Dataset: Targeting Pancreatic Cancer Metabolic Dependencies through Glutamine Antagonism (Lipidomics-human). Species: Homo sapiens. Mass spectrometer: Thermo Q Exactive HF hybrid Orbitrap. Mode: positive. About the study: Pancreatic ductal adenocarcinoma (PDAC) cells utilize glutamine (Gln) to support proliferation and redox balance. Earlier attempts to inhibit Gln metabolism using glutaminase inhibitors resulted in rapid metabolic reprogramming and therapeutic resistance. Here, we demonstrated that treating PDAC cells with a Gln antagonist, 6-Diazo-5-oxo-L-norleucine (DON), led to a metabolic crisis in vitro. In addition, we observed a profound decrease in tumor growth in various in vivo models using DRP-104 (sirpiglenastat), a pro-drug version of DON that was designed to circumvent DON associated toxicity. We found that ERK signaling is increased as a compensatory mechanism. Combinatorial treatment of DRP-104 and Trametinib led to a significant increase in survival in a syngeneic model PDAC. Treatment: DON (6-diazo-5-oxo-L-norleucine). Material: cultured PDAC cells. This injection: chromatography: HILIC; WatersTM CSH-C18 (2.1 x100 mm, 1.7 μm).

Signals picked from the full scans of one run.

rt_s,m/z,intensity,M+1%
360,77.753,3.5e4,-
360,77.765,2.8e4,-
361,121.493,6.2e4,-
362,243.103,8.8e4,-
362,121.449,6.2e4,-
362,305.124,5.5e4,-
362,77.753,5.3e4,-
362,258.073,4.6e4,-
362,77.730,4.3e4,-
362,77.764,3.4e4,-
362,246.114,3.4e4,-
362,77.719,3.4e4,-
362,121.515,3.3e4,-
362,121.427,3.2e4,-
364,184.097,1.6e5,-
364,154.026,8.5e4,-
364,154.097,6.1e4,-
364,132.102,5.8e4,-
364,448.113,3.0e4,-
364,257.009,2.5e4,-
364,258.109,2.5e4,-
365,155.058,4.5e4,-
365,121.449,4.2e4,-
365,264.082,3.0e4,-
365,121.472,2.7e4,-
366,220.176,1.1e5,9
366,166.980,1.0e5,-
366,202.922,5.6e4,-
366,220.061,4.7e4,-
366,154.028,3.7e4,-
366,145.014,3.2e4,-
366,212.033,2.6e4,-
368,276.126,5.1e4,-
368,77.752,4.3e4,-
368,172.153,4.1e4,-
368,324.091,3.2e4,-
369,160.097,1.8e5,6
372,182.056,6.9e4,-
373,162.929,6.2e4,-
373,113.108,4.5e4,-
